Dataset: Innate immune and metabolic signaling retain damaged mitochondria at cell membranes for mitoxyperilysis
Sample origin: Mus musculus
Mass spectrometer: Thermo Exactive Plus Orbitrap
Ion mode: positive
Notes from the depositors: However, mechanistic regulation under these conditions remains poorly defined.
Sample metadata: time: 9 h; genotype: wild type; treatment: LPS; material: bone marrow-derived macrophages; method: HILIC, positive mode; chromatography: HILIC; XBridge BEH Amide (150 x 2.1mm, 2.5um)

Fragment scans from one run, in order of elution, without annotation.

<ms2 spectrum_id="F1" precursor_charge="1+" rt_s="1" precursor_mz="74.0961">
<mz_values>74.0964</mz_values>
<intensity_values>1.00</intensity_values>
</ms2>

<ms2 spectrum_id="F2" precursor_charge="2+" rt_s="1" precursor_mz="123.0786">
<mz_values>123.0791 82.0526</mz_values>
<intensity_values>0.06 1.00</intensity_values>
</ms2>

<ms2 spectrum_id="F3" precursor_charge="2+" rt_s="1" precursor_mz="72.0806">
<mz_values>72.0808 57.0576 55.0546</mz_values>
<intensity_values>1.00 0.02 0.06</intensity_values>
</ms2>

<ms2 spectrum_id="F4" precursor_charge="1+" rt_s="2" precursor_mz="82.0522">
<mz_values>82.0526 61.0818 55.0375 54.0342</mz_values>
<intensity_values>1.00 0.07 0.67 0.19</intensity_values>
</ms2>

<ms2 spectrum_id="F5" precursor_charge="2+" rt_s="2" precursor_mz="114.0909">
<mz_values>114.0914 97.0841 96.0807 86.0964 86.0600 72.0808 71.0685 70.0652 58.0654 55.0546</mz_values>
<intensity_values>1.00 0.17 0.05 0.08 0.28 0.90 0.11 0.22 0.16 0.05</intensity_values>
</ms2>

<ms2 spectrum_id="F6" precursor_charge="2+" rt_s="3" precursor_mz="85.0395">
<mz_values>85.0396 68.0496 58.0654</mz_values>
<intensity_values>1.00 0.01 0.01</intensity_values>
</ms2>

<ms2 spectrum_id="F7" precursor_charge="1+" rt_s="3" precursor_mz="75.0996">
<mz_values>75.0998 75.0553</mz_values>
<intensity_values>1.00 0.01</intensity_values>
</ms2>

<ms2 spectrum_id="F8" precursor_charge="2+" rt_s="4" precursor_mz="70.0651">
<mz_values>70.0652 68.0496 55.0420 53.0389</mz_values>
<intensity_values>1.00 0.05 0.04 0.01</intensity_values>
</ms2>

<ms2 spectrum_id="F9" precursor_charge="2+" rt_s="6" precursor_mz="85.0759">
<mz_values>85.0760 68.0496 58.0654</mz_values>
<intensity_values>1.00 0.13 0.14</intensity_values>
</ms2>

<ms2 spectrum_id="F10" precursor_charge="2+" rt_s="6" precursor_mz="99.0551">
<mz_values>99.0553 82.0651 82.0481 81.0699 72.0444 71.0604 59.0607 58.0654 58.0528 58.0290 57.0450 56.0498 55.0374 54.0342</mz_values>
<intensity_values>1.00 0.07 0.16 0.04 0.21 0.04 0.01 0.04 0.07 0.38 0.27 0.14 0.04 0.02</intensity_values>
</ms2>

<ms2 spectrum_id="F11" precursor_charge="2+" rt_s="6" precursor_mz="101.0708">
<mz_values>101.0710 60.0446 59.0607 57.0702 55.0546</mz_values>
<intensity_values>0.10 0.08 1.00 0.10 0.04</intensity_values>
</ms2>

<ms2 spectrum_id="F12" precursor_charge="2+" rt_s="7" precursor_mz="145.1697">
<mz_values>145.1700 121.9662 103.9554 101.1154 100.1121 89.0597 72.0808 62.9292 58.0654 57.0702</mz_values>
<intensity_values>0.17 1.00 0.05 0.06 0.89 0.09 0.05 0.13 0.45 0.07</intensity_values>
</ms2>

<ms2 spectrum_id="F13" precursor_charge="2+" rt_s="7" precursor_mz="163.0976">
<mz_values>163.0979 140.0820 122.0713 101.0962 89.0597 81.0448 57.0702 55.0546 54.0342</mz_values>
<intensity_values>0.42 0.08 0.71 0.06 0.20 0.77 0.22 0.08 1.00</intensity_values>
</ms2>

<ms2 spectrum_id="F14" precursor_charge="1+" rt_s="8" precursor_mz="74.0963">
<mz_values>74.0964</mz_values>
<intensity_values>1.00</intensity_values>
</ms2>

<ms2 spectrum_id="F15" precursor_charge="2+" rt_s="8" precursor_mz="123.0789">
<mz_values>123.0791 82.0525</mz_values>
<intensity_values>0.04 1.00</intensity_values>
</ms2>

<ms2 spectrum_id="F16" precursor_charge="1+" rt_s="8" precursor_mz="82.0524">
<mz_values>82.0526 73.9320 55.0375 54.0341</mz_values>
<intensity_values>1.00 0.09 0.24 0.19</intensity_values>
</ms2>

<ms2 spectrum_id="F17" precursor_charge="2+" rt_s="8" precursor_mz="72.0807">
<mz_values>72.0808 57.0576 55.0546 55.0420</mz_values>
<intensity_values>1.00 0.01 0.06 0.02</intensity_values>
</ms2>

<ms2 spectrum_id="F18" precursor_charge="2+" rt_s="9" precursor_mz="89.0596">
<mz_values>98.1840 93.9409 89.0597 72.0808 72.0445 71.0684 70.0381 66.1217 61.0190 59.9115 51.0698</mz_values>
<intensity_values>0.05 0.04 1.00 0.08 0.08 0.16 0.04 0.04 0.04 0.04 0.05</intensity_values>
</ms2>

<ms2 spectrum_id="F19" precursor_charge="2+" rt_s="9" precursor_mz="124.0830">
<mz_values>124.0870 83.0603 83.0558 82.0525</mz_values>
<intensity_values>1.00 0.04 0.02 0.01</intensity_values>
</ms2>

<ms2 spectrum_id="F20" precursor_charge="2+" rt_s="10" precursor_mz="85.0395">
<mz_values>85.0396 68.0496</mz_values>
<intensity_values>1.00 0.01</intensity_values>
</ms2>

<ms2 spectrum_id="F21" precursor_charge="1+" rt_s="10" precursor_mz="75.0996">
<mz_values>75.0998 75.0553</mz_values>
<intensity_values>1.00 0.01</intensity_values>
</ms2>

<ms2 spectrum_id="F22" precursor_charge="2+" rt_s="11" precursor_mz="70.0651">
<mz_values>70.0652 68.0496 55.0420 53.0389</mz_values>
<intensity_values>1.00 0.06 0.04 0.01</intensity_values>
</ms2>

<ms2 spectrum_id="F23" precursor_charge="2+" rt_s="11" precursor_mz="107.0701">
<mz_values>89.0597 79.0542 66.0340</mz_values>
<intensity_values>0.51 0.09 1.00</intensity_values>
</ms2>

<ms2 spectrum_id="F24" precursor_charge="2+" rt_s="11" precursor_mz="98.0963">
<mz_values>98.0964 81.0699 81.0447 79.0542 71.0604 70.0652 69.0574 68.0495 57.0450 57.0212 56.0498 55.0545 54.0342</mz_values>
<intensity_values>1.00 0.05 0.30 0.02 0.01 0.26 0.03 0.01 0.11 0.01 0.15 0.04 0.08</intensity_values>
</ms2>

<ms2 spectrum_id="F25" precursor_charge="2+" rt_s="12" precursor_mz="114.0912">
<mz_values>114.0913 97.0841 96.0807 86.0964 86.0600 72.0808 71.0685 70.0652 58.0654 55.0545</mz_values>
<intensity_values>1.00 0.16 0.06 0.08 0.28 0.88 0.11 0.21 0.16 0.05</intensity_values>
</ms2>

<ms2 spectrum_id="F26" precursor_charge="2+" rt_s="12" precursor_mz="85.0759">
<mz_values>85.0760 68.0496 58.0654</mz_values>
<intensity_values>1.00 0.18 0.14</intensity_values>
</ms2>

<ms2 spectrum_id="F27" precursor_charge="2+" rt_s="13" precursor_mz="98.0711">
<mz_values>98.0713 81.0699 81.0447 79.0542 71.0856 70.0652 69.0574 68.0496 57.0450 56.0498 55.0545 54.0342</mz_values>
<intensity_values>1.00 0.20 0.65 0.09 0.04 0.95 0.10 0.05 0.23 0.53 0.15 0.17</intensity_values>
</ms2>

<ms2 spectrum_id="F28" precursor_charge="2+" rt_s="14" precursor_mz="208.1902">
<mz_values>167.1544 166.1228 166.1087 165.1387 139.1230 137.1074 124.1123 98.0964 96.0806 70.0652</mz_values>
<intensity_values>0.18 0.11 0.05 1.00 0.66 0.62 0.04 0.13 0.03 0.18</intensity_values>
</ms2>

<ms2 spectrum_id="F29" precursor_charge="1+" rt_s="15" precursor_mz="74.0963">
<mz_values>74.0964</mz_values>
<intensity_values>1.00</intensity_values>
</ms2>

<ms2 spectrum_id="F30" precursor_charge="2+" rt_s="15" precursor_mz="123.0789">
<mz_values>123.0791 82.0526</mz_values>
<intensity_values>0.06 1.00</intensity_values>
</ms2>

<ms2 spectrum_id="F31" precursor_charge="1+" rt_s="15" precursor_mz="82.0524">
<mz_values>82.0525 55.0375 54.0341</mz_values>
<intensity_values>1.00 0.73 0.18</intensity_values>
</ms2>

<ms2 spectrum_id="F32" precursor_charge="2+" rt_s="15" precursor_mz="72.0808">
<mz_values>72.0808 57.0576 55.0546</mz_values>
<intensity_values>1.00 0.02 0.04</intensity_values>
</ms2>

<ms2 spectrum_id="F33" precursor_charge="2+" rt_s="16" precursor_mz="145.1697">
<mz_values>145.1699 121.9661 101.1154 100.1120 72.0808 62.9292 58.0654</mz_values>
<intensity_values>0.21 0.52 0.06 1.00 0.06 0.07 0.53</intensity_values>
</ms2>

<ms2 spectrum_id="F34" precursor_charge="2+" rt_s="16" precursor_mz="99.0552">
<mz_values>99.0553 82.0651 82.0481 81.0699 72.0444 71.0686 71.0604 70.0652 58.0654 58.0528 58.0483 58.0290 57.0576 57.0531 57.0450 56.0498 55.0375 54.0341</mz_values>
<intensity_values>1.00 0.08 0.18 0.03 0.29 0.11 0.07 0.05 0.03 0.06 0.05 0.30 0.03 0.04 0.19 0.14 0.05 0.04</intensity_values>
</ms2>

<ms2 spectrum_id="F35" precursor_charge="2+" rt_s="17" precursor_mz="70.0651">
<mz_values>70.0652 68.0496 55.0420 53.0389</mz_values>
<intensity_values>1.00 0.05 0.04 0.01</intensity_values>
</ms2>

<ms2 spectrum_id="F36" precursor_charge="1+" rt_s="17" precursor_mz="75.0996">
<mz_values>75.0998 75.0554</mz_values>
<intensity_values>1.00 0.01</intensity_values>
</ms2>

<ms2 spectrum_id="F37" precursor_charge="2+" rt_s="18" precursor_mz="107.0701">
<mz_values>107.0730 91.0541 89.0597 80.0494 79.0542 66.0340</mz_values>
<intensity_values>0.04 0.05 0.48 0.05 0.06 1.00</intensity_values>
</ms2>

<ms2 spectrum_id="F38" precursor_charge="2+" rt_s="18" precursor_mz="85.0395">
<mz_values>85.0396 68.0496</mz_values>
<intensity_values>1.00 0.01</intensity_values>
</ms2>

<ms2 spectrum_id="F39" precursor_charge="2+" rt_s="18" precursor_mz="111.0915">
<mz_values>111.0917 83.0603 70.0652 70.0400 69.0700 68.9972 68.0496 55.0545</mz_values>
<intensity_values>1.00 0.01 0.13 0.03 0.02 0.01 0.01 0.01</intensity_values>
</ms2>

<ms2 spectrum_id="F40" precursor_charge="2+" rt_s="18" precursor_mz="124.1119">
<mz_values>124.1121 83.0603 83.0560 83.0240 82.0525 81.0698</mz_values>
<intensity_values>0.94 1.00 0.19 0.19 0.15 0.14</intensity_values>
</ms2>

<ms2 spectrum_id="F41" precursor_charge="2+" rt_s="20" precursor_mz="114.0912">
<mz_values>114.0913 97.0841 96.0807 86.0964 86.0600 72.0808 71.0685 70.0652 58.0654 55.0545</mz_values>
<intensity_values>1.00 0.16 0.06 0.08 0.25 0.84 0.10 0.20 0.16 0.05</intensity_values>
</ms2>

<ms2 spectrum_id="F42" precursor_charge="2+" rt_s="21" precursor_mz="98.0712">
<mz_values>98.0713 81.0699 81.0447 79.0542 71.0604 70.0652 69.0574 57.0450 57.0212 56.0498 55.0545 54.0342</mz_values>
<intensity_values>1.00 0.05 0.67 0.03 0.03 0.27 0.03 0.23 0.02 0.14 0.05 0.17</intensity_values>
</ms2>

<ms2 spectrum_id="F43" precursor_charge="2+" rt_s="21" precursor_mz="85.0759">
<mz_values>85.0760 68.0495</mz_values>
<intensity_values>1.00 0.22</intensity_values>
</ms2>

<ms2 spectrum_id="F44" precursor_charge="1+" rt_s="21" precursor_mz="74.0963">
<mz_values>74.0964</mz_values>
<intensity_values>1.00</intensity_values>
</ms2>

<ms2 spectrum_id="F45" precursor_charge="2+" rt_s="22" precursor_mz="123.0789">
<mz_values>123.0790 82.0525</mz_values>
<intensity_values>0.06 1.00</intensity_values>
</ms2>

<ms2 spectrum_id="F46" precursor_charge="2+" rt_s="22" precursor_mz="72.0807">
<mz_values>72.0808 57.0576 55.0546 55.0420</mz_values>
<intensity_values>1.00 0.02 0.04 0.01</intensity_values>
</ms2>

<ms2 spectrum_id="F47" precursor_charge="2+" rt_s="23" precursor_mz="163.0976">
<mz_values>163.0978 140.0820 136.0870 123.0792 122.0713 107.0702 89.0597 81.0447 57.0702 55.0546 54.0342</mz_values>
<intensity_values>0.40 0.06 0.05 0.05 0.68 0.05 0.16 0.82 0.17 0.07 1.00</intensity_values>
</ms2>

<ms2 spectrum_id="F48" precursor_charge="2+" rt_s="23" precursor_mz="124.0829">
<mz_values>83.0603 83.0560 83.0239 82.0525</mz_values>
<intensity_values>1.00 0.32 0.13 0.14</intensity_values>
</ms2>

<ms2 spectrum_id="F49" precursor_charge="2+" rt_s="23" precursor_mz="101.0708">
<mz_values>101.0710 60.0446 59.0606 57.0702 56.0498 55.0545</mz_values>
<intensity_values>0.13 0.10 1.00 0.18 0.03 0.05</intensity_values>
</ms2>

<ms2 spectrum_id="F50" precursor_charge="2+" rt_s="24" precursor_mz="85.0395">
<mz_values>85.0396 68.0496</mz_values>
<intensity_values>1.00 0.01</intensity_values>
</ms2>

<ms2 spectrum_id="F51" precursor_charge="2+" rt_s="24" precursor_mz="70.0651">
<mz_values>70.0652 68.0496 55.0420 53.0390</mz_values>
<intensity_values>1.00 0.06 0.05 0.01</intensity_values>
</ms2>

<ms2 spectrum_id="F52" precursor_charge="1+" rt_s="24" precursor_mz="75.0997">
<mz_values>75.0998 58.0290</mz_values>
<intensity_values>1.00 0.01</intensity_values>
</ms2>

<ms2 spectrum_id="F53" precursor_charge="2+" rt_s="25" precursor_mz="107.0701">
<mz_values>89.0597 66.0340</mz_values>
<intensity_values>0.30 1.00</intensity_values>
</ms2>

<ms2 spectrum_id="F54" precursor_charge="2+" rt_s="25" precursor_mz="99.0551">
<mz_values>99.0553 82.0651 82.0481 82.0417 81.0699 72.0444 71.0686 71.0604 70.0652 58.0654 58.0529 58.0484 58.0290 57.0576 57.0450 56.0498 55.0375 54.0341</mz_values>
<intensity_values>1.00 0.04 0.18 0.03 0.04 0.29 0.03 0.06 0.01 0.04 0.06 0.04 0.32 0.04 0.19 0.07 0.04 0.04</intensity_values>
</ms2>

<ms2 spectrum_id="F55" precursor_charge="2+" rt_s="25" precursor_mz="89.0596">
<mz_values>98.5619 95.3311 89.0597 81.5371 76.5100 72.0809 72.0444 71.3783 71.0685 63.3484 62.8882 59.6885 58.0290 57.4945 52.4329 51.1685</mz_values>
<intensity_values>0.05 0.05 1.00 0.05 0.04 0.12 0.21 0.05 0.35 0.04 0.04 0.04 0.06 0.05 0.04 0.04</intensity_values>
</ms2>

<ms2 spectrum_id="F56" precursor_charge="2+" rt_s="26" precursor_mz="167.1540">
<mz_values>167.1543 152.1308 150.1278 139.1230 138.1152 135.1043 126.1278 125.1074 125.0822 124.1121 123.0916 122.0964 112.1121 98.0964 96.0808 81.0699 72.0808 70.0652</mz_values>
<intensity_values>1.00 0.02 0.19 0.05 0.03 0.01 0.03 0.25 0.35 0.12 0.02 0.19 0.02 0.05 0.13 0.02 0.06 0.06</intensity_values>
</ms2>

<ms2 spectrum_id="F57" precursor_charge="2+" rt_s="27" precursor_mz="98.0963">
<mz_values>98.0964 81.0699 81.0447 71.0604 70.0652 57.0450 57.0212 56.0498 55.0545 54.0342</mz_values>
<intensity_values>0.97 0.05 1.00 0.04 0.24 0.34 0.04 0.14 0.04 0.23</intensity_values>
</ms2>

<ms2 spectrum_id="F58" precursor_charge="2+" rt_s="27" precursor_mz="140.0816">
<mz_values>140.0818 122.0712 112.0949 99.0997 99.0552 98.0964 98.0793 98.0712 97.0760 81.0209 58.0290 57.0450</mz_values>
<intensity_values>0.42 0.22 0.07 0.06 0.45 0.05 0.06 0.44 0.04 0.04 1.00 0.06</intensity_values>
</ms2>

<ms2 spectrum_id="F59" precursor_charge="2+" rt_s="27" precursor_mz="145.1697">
<mz_values>145.1699 121.9661 101.1154 100.1120 89.0597 72.0808 62.9292 58.0654 57.0702</mz_values>
<intensity_values>0.19 0.58 0.08 1.00 0.07 0.06 0.06 0.54 0.06</intensity_values>
</ms2>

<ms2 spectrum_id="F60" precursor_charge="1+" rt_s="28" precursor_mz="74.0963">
<mz_values>74.0964</mz_values>
<intensity_values>1.00</intensity_values>
</ms2>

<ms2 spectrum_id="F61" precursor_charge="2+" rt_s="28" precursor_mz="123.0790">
<mz_values>123.0791 82.0526</mz_values>
<intensity_values>0.06 1.00</intensity_values>
</ms2>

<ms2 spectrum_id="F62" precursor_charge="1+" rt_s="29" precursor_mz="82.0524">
<mz_values>82.0526 67.0292 55.0375 54.0341</mz_values>
<intensity_values>1.00 0.10 0.67 0.19</intensity_values>
</ms2>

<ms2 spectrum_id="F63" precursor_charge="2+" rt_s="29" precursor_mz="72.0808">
<mz_values>72.0808 57.0576 55.0546 55.0420</mz_values>
<intensity_values>1.00 0.01 0.04 0.01</intensity_values>
</ms2>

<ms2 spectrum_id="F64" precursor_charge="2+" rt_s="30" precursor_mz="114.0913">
<mz_values>114.0914 97.0842 96.0808 86.0964 86.0600 72.0808 71.0685 70.0652 58.0654 55.0546</mz_values>
<intensity_values>1.00 0.15 0.05 0.07 0.26 0.84 0.09 0.20 0.14 0.04</intensity_values>
</ms2>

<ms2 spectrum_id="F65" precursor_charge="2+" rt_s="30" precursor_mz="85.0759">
<mz_values>85.0760 85.0396</mz_values>
<intensity_values>0.02 1.00</intensity_values>
</ms2>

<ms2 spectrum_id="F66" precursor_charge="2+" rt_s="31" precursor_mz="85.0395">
<mz_values>85.0760 85.0396</mz_values>
<intensity_values>0.03 1.00</intensity_values>
</ms2>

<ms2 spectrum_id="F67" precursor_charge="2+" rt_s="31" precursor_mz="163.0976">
<mz_values>163.0979 140.0820 123.0791 122.0713 89.0597 82.0526 81.0447 57.0702 55.0546 54.0342</mz_values>
<intensity_values>0.37 0.04 0.04 0.64 0.15 0.05 0.69 0.15 0.06 1.00</intensity_values>
</ms2>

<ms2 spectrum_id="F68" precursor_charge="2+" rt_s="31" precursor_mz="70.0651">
<mz_values>70.0652 68.0496 55.0420 53.0389</mz_values>
<intensity_values>1.00 0.06 0.05 0.01</intensity_values>
</ms2>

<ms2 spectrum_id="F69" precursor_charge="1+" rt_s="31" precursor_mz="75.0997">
<mz_values>75.0998 58.0291</mz_values>
<intensity_values>1.00 0.01</intensity_values>
</ms2>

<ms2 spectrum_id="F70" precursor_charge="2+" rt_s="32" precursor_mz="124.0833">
<mz_values>124.0870 83.0604 83.0559 82.0525 81.0699</mz_values>
<intensity_values>1.00 0.05 0.01 0.01 0.01</intensity_values>
</ms2>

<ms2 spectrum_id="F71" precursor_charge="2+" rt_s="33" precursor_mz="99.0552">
<mz_values>99.0553 82.0651 82.0481 81.0699 81.0447 72.0444 71.0685 71.0604 70.0652 59.0606 58.0654 58.0529 58.0290 57.0576 57.0450 56.0498 55.0375 54.0342</mz_values>
<intensity_values>1.00 0.04 0.18 0.03 0.01 0.30 0.05 0.06 0.04 0.03 0.05 0.05 0.34 0.05 0.19 0.08 0.03 0.03</intensity_values>
</ms2>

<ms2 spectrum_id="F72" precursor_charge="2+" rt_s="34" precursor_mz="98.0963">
<mz_values>98.0964 81.0699 81.0447 71.0604 70.0652 57.0450 56.0498 56.0372 55.0546 54.0342</mz_values>
<intensity_values>0.90 0.05 1.00 0.04 0.24 0.35 0.12 0.04 0.03 0.26</intensity_values>
</ms2>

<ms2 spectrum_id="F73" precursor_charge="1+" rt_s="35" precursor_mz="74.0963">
<mz_values>74.0964</mz_values>
<intensity_values>1.00</intensity_values>
</ms2>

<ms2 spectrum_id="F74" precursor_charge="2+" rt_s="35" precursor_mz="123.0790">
<mz_values>123.0791 82.0525</mz_values>
<intensity_values>0.06 1.00</intensity_values>
</ms2>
